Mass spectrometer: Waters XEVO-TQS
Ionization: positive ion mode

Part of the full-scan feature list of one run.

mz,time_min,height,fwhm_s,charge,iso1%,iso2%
207.552,21.23,6.3e6,28,-,-,-
326.113,21.23,5.9e6,47,-,-,-
158.768,21.23,5.0e6,54,-,-,-
155.054,21.29,6.6e6,133,-,-,-
97.817,21.29,5.9e6,51,-,-,-
325.985,21.29,5.9e6,25,-,-,-
186.873,21.34,5.9e6,32,-,-,-
145.323,21.39,5.8e6,25,-,-,-
226.886,21.39,5.8e6,35,-,-,-
202.686,21.39,5.3e6,85,-,-,-
149.804,21.39,4.9e6,16,-,-,-
202.750,21.45,6.5e6,104,-,-,-
154.926,21.45,6.2e6,47,-,-,-
185.529,21.45,5.5e6,32,-,-,-
305.500,21.45,5.0e6,28,-,-,-
226.950,21.55,6.0e6,25,-,-,-
322.208,21.55,5.7e6,165,-,-,-
149.868,21.55,5.2e6,25,-,-,-
203.198,21.60,6.0e6,44,-,-,-
224.837,21.66,6.5e6,35,-,-,-
159.024,21.66,6.5e6,22,-,-,-
359.786,21.66,6.0e6,95,-,-,-
205.375,21.66,5.6e6,19,-,-,-
140.713,21.66,5.6e6,114,-,-,-
97.753,21.66,5.0e6,22,-,-,-
305.052,21.71,6.2e6,63,-,-,-
199.549,21.71,5.9e6,47,-,-,-
185.336,21.71,5.8e6,79,-,-,-
227.718,21.71,5.7e6,180,-,-,-
150.189,21.71,5.6e6,32,-,-,-
138.600,21.71,5.1e6,38,-,-,-
325.921,21.76,6.5e6,168,-,-,-
158.960,21.76,6.5e6,25,-,-,-
200.445,21.76,5.7e6,57,-,-,-
210.112,21.76,5.4e6,16,-,-,-
325.665,21.76,5.0e6,22,-,-,-
321.504,21.81,6.3e6,218,-,-,-
323.617,21.81,6.0e6,146,-,-,-
368.044,21.81,5.7e6,22,-,-,-
122.211,21.87,5.2e6,66,-,-,-
224.901,21.92,5.3e6,22,-,-,-
165.298,21.92,5.2e6,82,-,-,-
346.086,21.92,4.7e6,47,-,-,-
323.809,22.02,6.1e6,202,-,-,-
175.029,22.02,4.5e6,25,-,-,-
208.256,22.08,6.3e6,158,-,-,-
154.798,22.08,6.2e6,51,-,-,-
186.233,22.08,6.2e6,51,-,-,-
251.533,22.08,5.9e6,66,-,-,-
212.033,22.08,4.5e6,38,-,-,-
325.857,22.13,6.3e6,28,-,-,-
325.793,22.13,5.4e6,44,-,-,-
211.329,22.13,5.3e6,16,-,-,-
304.732,22.13,5.1e6,57,-,-,-
141.289,22.18,5.6e6,28,-,-,-
167.410,22.18,5.5e6,32,-,-,-
140.649,22.18,5.2e6,82,-,-,-
304.796,22.18,5.2e6,44,-,-,-
201.470,22.18,5.1e6,19,-,-,-
122.018,22.18,5.0e6,41,-,-,-
202.622,22.18,4.9e6,22,-,-,-
326.049,22.18,4.6e6,38,-,-,-
223.301,22.18,4.5e6,25,-,-,-
226.181,22.24,6.5e6,35,-,-,-
200.317,22.24,5.4e6,38,-,-,-
149.996,22.24,5.2e6,47,-,-,-
225.029,22.29,5.5e6,41,-,-,-
121.954,22.29,5.1e6,35,-,-,-
227.782,22.34,6.4e6,82,-,-,-
368.044,22.34,5.6e6,44,-,-,-
323.553,22.34,5.2e6,28,-,-,-
155.118,22.34,5.1e6,47,-,-,-
186.681,22.34,5.0e6,19,-,-,-
175.093,22.34,4.8e6,32,-,-,-
326.113,22.34,4.3e6,19,-,-,-
97.945,22.39,6.5e6,120,-,-,-
97.817,22.39,5.7e6,25,-,-,-
345.958,22.39,5.3e6,44,-,-,-
158.960,22.39,5.3e6,60,-,-,-
122.082,22.45,5.8e6,51,-,-,-
138.600,22.45,4.8e6,22,-,-,-
203.966,22.50,5.3e6,44,-,-,-
227.014,22.50,4.7e6,19,-,-,-
225.797,22.50,4.5e6,25,-,-,-
122.146,22.50,4.5e6,60,-,-,-
136.296,22.50,4.1e6,28,-,-,-
199.485,22.55,6.3e6,225,-,-,-
333.731,22.55,6.3e6,123,-,-,-
187.193,22.55,4.9e6,32,-,-,-
207.488,22.55,4.2e6,25,-,-,-
187.129,22.60,5.4e6,95,-,-,-
209.920,22.66,5.3e6,66,-,-,-
154.926,22.66,5.3e6,92,-,-,-
217.091,22.66,5.0e6,54,-,-,-
228.294,22.66,4.6e6,25,-,-,-
209.984,22.71,6.3e6,51,-,-,-
324.129,22.71,5.9e6,82,-,-,-
201.406,22.71,5.8e6,25,-,-,-
211.841,22.71,4.6e6,22,-,-,-
154.862,22.76,6.2e6,66,-,-,-
159.024,22.76,5.9e6,44,-,-,-
321.440,22.76,5.7e6,95,-,-,-
150.060,22.76,5.4e6,41,-,-,-
159.152,22.76,5.2e6,35,-,-,-
210.048,22.76,5.0e6,108,-,-,-
200.445,22.82,6.3e6,51,-,-,-
158.768,22.82,5.9e6,41,-,-,-
140.457,22.82,4.8e6,32,-,-,-
146.795,22.82,4.8e6,16,-,-,-
225.861,22.82,4.7e6,28,-,-,-
174.837,22.82,4.7e6,22,-,-,-
179.062,22.87,6.3e6,101,-,-,-
210.112,22.87,6.0e6,38,-,-,-
178.870,22.87,5.7e6,16,-,-,-
141.289,22.87,5.2e6,38,-,-,-
224.773,22.87,5.1e6,19,-,-,-
186.681,22.87,4.9e6,70,-,-,-
203.902,22.92,5.5e6,28,-,-,-
209.728,22.92,4.2e6,32,-,-,-
162.161,22.97,5.1e6,22,-,-,-
204.159,22.97,5.0e6,22,-,-,-
226.053,23.03,5.7e6,63,-,-,-
225.989,23.03,5.1e6,38,-,-,-
174.965,23.03,4.7e6,44,-,-,-
251.533,23.03,4.5e6,38,-,-,-
136.040,23.03,4.2e6,16,-,-,-
305.308,23.08,6.5e6,85,-,-,-
323.873,23.08,6.3e6,225,-,-,-
226.117,23.08,6.3e6,79,-,-,-
252.301,23.08,5.6e6,161,-,-,-
305.436,23.08,5.1e6,41,-,-,-
223.301,23.08,4.2e6,22,-,-,-
305.372,23.13,6.3e6,79,-,-,-
325.857,23.13,5.5e6,76,-,-,-
211.905,23.13,5.2e6,76,-,-,-
155.182,23.13,5.2e6,108,-,-,-
360.682,23.13,5.2e6,44,-,-,-
211.969,23.13,5.0e6,38,-,-,-
183.416,23.19,6.0e6,79,-,-,-
178.998,23.19,5.7e6,38,-,-,-
204.030,23.19,4.6e6,19,-,-,-
304.796,23.24,5.4e6,13,-,-,-
155.118,23.24,4.9e6,41,-,-,-
175.029,23.24,4.5e6,51,-,-,-
326.049,23.29,5.2e6,32,-,-,-
136.296,23.29,4.4e6,25,-,-,-
305.052,23.34,5.7e6,32,-,-,-
345.894,23.34,5.5e6,70,-,-,-
178.934,23.34,5.4e6,19,-,-,-
217.219,23.40,5.6e6,41,-,-,-
368.108,23.40,5.3e6,70,-,-,-
204.095,23.40,5.0e6,41,-,-,-
158.896,23.40,4.5e6,35,-,-,-
161.713,23.40,4.4e6,28,-,-,-
216.771,23.45,6.5e6,32,-,-,-
203.198,23.45,4.4e6,22,-,-,-
162.097,23.50,5.6e6,28,-,-,-
222.596,23.50,5.6e6,85,-,-,-
159.536,23.50,5.1e6,38,-,-,-
158.447,23.50,4.8e6,22,-,-,-
304.796,23.55,6.3e6,41,-,-,-
97.945,23.55,5.5e6,35,-,-,-
161.777,23.55,5.2e6,57,-,-,-
154.670,23.55,4.7e6,22,-,-,-
200.317,23.55,4.4e6,19,-,-,-
145.259,23.61,5.8e6,85,-,-,-
209.856,23.61,5.5e6,38,-,-,-
326.113,23.61,4.9e6,47,-,-,-
345.766,23.61,4.9e6,25,-,-,-
158.703,23.61,4.0e6,13,-,-,-
120.162,23.66,5.2e6,32,-,-,-
97.817,23.66,5.1e6,47,-,-,-
155.054,23.71,5.5e6,41,-,-,-
368.236,23.71,5.5e6,32,-,-,-
251.533,23.71,5.0e6,32,-,-,-
279.061,23.71,4.8e6,32,-,-,-
98.074,23.71,4.6e6,32,-,-,-
323.681,23.77,5.5e6,35,-,-,-
185.593,23.77,5.5e6,117,-,-,-
144.555,23.77,5.2e6,32,-,-,-
204.159,23.77,5.0e6,25,-,-,-
227.078,23.77,4.8e6,41,-,-,-
136.104,23.77,4.4e6,16,-,-,-
121.890,23.77,4.2e6,28,-,-,-
223.301,23.82,4.8e6,25,-,-,-
158.960,23.82,4.6e6,54,-,-,-
227.206,23.82,4.2e6,25,-,-,-
224.709,23.87,5.9e6,47,-,-,-
226.886,23.87,5.6e6,79,-,-,-
163.249,23.87,5.2e6,19,-,-,-
226.053,23.87,4.9e6,22,-,-,-
122.018,23.87,4.1e6,38,-,-,-
215.042,23.92,4.5e6,25,-,-,-
209.984,23.92,4.3e6,16,-,-,-
368.108,23.98,5.8e6,47,-,-,-
346.022,23.98,5.1e6,47,-,-,-
227.014,23.98,4.6e6,28,-,-,-
201.406,23.98,4.2e6,32,-,-,-
162.097,24.03,5.5e6,60,-,-,-
120.034,24.03,4.5e6,16,-,-,-
208.512,24.03,4.5e6,19,-,-,-
159.088,24.08,6.3e6,25,-,-,-
174.965,24.08,4.9e6,28,-,-,-
161.841,24.13,6.5e6,89,-,-,-
203.134,24.13,4.1e6,28,-,-,-
228.294,24.19,4.5e6,35,-,-,-
367.852,24.24,5.6e6,85,-,-,-
162.609,24.24,4.8e6,22,-,-,-
178.870,24.29,5.5e6,76,-,-,-
305.500,24.29,4.4e6,35,-,-,-
121.826,24.35,5.0e6,19,-,-,-
279.189,24.35,4.8e6,51,-,-,-
203.198,24.35,4.6e6,22,-,-,-
123.683,24.35,4.3e6,28,-,-,-
368.620,24.40,4.5e6,28,-,-,-
224.645,24.40,4.4e6,28,-,-,-
346.150,24.40,4.2e6,28,-,-,-
161.713,24.40,4.0e6,22,-,-,-
154.862,24.45,4.8e6,19,-,-,-
210.497,24.45,4.3e6,22,-,-,-
155.054,24.45,4.3e6,22,-,-,-
219.139,24.45,4.3e6,35,-,-,-
325.857,24.50,5.5e6,47,-,-,-
226.245,24.50,5.5e6,22,-,-,-
251.533,24.50,4.8e6,28,-,-,-
325.729,24.56,4.9e6,44,-,-,-
324.129,24.56,4.7e6,44,-,-,-
